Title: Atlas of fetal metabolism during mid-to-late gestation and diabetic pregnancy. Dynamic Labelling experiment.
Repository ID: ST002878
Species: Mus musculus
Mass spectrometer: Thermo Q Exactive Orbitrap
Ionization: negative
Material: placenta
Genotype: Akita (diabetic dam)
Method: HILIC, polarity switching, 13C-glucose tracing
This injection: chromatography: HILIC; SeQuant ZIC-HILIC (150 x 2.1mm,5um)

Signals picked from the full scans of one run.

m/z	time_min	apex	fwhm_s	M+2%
288.9078	11.11	1.1e4	41	-
456.8322	11.11	9.1e3	85	-
484.0466	11.16	5.6e4	14	-
818.2592	11.16	1.7e4	14	-
208.9332	11.22	4.3e4	51	-
286.9109	11.22	2.1e4	51	-
246.8967	11.22	1.6e4	48	-
194.8946	11.22	1.4e4	41	-
368.8817	11.22	8.5e3	17	-
135.0799	11.22	7.2e3	89	-
432.9688	11.28	7.1e4	14	-
638.0279	11.28	3.7e4	14	-
136.8901	11.28	2.5e4	48	-
161.0916	11.28	1.2e4	27	-
204.0321	11.28	1.1e4	17	-
134.8931	11.34	7.9e4	44	-
189.1230	11.34	5.3e4	21	-
116.9224	11.34	1.5e4	37	-
171.0733	11.34	1.4e4	21	-
135.8932	11.34	9.4e3	31	-
386.1805	11.34	8.0e3	34	-
149.0592	11.34	6.8e3	55	-
131.0810	11.39	2.0e5	27	-
192.9100	11.39	1.4e5	48	-
114.9325	11.39	1.3e5	48	-
497.0632	11.39	1.3e5	14	-
196.9019	11.39	1.0e5	51	-
273.8820	11.39	9.7e4	48	-
118.9253	11.39	6.8e4	48	-
176.8938	11.39	5.5e4	51	-
99.9242	11.39	5.1e4	51	-
350.8588	11.39	5.1e4	51	-
442.0150	11.39	5.0e4	17	-
402.9931	11.39	4.9e4	17	-
543.9628	11.39	4.8e4	17	-
601.0064	11.39	4.5e4	14	-
565.9446	11.39	2.9e4	17	-
899.2857	11.39	2.1e4	14	-
178.9016	11.39	2.0e4	51	-
270.8874	11.39	2.0e4	51	-
177.9015	11.39	1.9e4	44	-
156.9194	11.39	1.8e4	81	-
138.9089	11.39	1.7e4	54	-
244.8736	11.39	1.6e4	92	-
189.0399	11.39	1.3e4	17	-
343.0096	11.39	9.3e3	21	-
116.0782	11.39	7.5e3	64	-
274.8795	11.45	4.0e4	51	-
136.9414	11.45	3.2e4	146	-
146.9858	11.45	1.2e4	604	-
322.8833	11.45	1.1e4	102	-
119.0334	11.45	6.5e3	41	-
259.0213	11.51	9.4e4	17	-
168.9892	11.51	5.4e4	14	-
382.9511	11.51	3.4e4	17	-
237.0981	11.51	2.2e4	17	-
980.3114	11.51	9.6e3	17	-
299.9119	11.51	6.8e3	41	-
264.1593	11.51	6.4e3	44	-
166.0597	11.56	1.9e4	102	-
386.8452	11.56	9.7e3	92	-
124.9899	11.56	7.0e3	34	-
271.2269	11.56	6.7e3	17	-
260.9279	11.62	2.4e4	424	-
523.9373	11.62	1.2e4	102	-
110.9383	11.62	1.1e4	119	-
229.9339	11.68	1.1e4	164	-
589.9088	11.68	9.2e3	106	-
298.8946	11.68	8.9e3	109	-
330.8788	11.68	8.9e3	105	-
296.9064	11.68	7.5e3	17	-
140.0450	11.68	7.0e3	30	-
377.9812	11.73	5.1e4	126	-
187.1437	11.73	4.6e4	17	-
398.8711	11.73	1.0e4	102	-
158.0807	11.73	7.4e3	37	-
334.8947	11.79	1.3e5	129	-
400.8663	11.79	6.5e4	119	-
128.0701	11.79	5.8e4	20	-
171.9588	11.79	3.7e4	364	-
144.9738	11.79	3.4e4	119	-
343.8948	11.79	2.0e4	122	-
460.8453	11.79	2.0e4	119	-
157.0603	11.79	9.2e3	75	-
192.1015	11.79	8.8e3	24	-
218.9094	11.79	8.5e3	88	-
328.8888	11.79	6.7e3	47	-
244.9045	11.85	1.0e5	177	-
206.9485	11.85	1.0e5	410	-
310.8763	11.85	7.8e4	170	-
320.8943	11.85	6.0e4	386	-
312.9129	11.85	5.7e4	126	-
156.9536	11.85	3.6e4	126	-
96.9867	11.85	1.5e4	464	-
542.7905	11.85	1.2e4	105	-
362.8762	11.85	1.0e4	58	-
150.0293	11.85	7.8e3	34	-
267.9570	11.85	7.1e3	30	-
575.5967	11.90	2.1e4	13	-
166.0454	11.90	1.6e4	102	-
